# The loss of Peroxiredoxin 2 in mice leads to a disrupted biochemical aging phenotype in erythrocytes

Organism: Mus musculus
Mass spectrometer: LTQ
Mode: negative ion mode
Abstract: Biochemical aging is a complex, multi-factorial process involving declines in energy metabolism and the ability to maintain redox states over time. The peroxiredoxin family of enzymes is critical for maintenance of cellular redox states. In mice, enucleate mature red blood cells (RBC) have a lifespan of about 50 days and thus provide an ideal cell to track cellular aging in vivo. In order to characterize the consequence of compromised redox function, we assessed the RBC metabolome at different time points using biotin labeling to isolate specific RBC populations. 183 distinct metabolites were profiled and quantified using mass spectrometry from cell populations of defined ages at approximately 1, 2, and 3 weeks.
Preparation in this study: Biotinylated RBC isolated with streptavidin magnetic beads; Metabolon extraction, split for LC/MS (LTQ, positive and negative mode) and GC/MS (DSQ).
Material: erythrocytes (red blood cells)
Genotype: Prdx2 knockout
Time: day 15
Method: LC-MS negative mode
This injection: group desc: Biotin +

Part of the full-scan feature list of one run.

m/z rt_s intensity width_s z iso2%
608.9 276 1.6e3 6 - -
344.2 276 1.5e3 8 - -
362.3 276 1.4e3 6 - -
331.3 276 3.7e3 6 - -
484.6 276 2.5e3 13 1 -
322.4 276 2.0e3 5 - -
394.3 276 1.7e3 5 - -
584.9 276 1.5e3 5 - -
535.9 276 1.5e3 4 - -
348.1 276 1.4e3 11 - -
639.1 276 1.4e3 3 - -
632.2 277 4.1e3 3 1 -
262.2 277 2.6e3 2 - -
486.8 277 2.0e3 5 - -
538.4 277 1.8e3 6 - -
292.3 277 1.7e3 2 - -
522.5 277 1.7e3 8 - -
496.7 277 1.5e3 5 - -
441.2 277 1.4e3 5 - -
484.1 277 1.3e3 5 - -
187.1 277 6.9e3 27 - -
316.8 277 6.0e3 6 - -
310.6 277 3.3e3 6 - -
446.4 277 2.4e3 2 - -
405.0 277 2.2e3 5 - -
488.7 277 2.0e3 6 - -
344.6 277 1.9e3 4 - -
432.0 277 1.6e3 8 - -
463.5 277 1.5e3 5 - -
451.4 277 1.4e3 4 - -
642.9 277 1.4e3 4 - -
328.6 278 6.2e3 11 - -
367.4 278 2.7e3 4 - -
414.1 278 2.0e3 9 - -
351.2 278 2.0e3 3 - -
683.6 278 1.7e3 6 - -
424.3 278 1.6e3 4 - -
433.3 278 1.6e3 1 - -
492.0 278 1.5e3 4 - -
634.8 278 1.4e3 4 - -
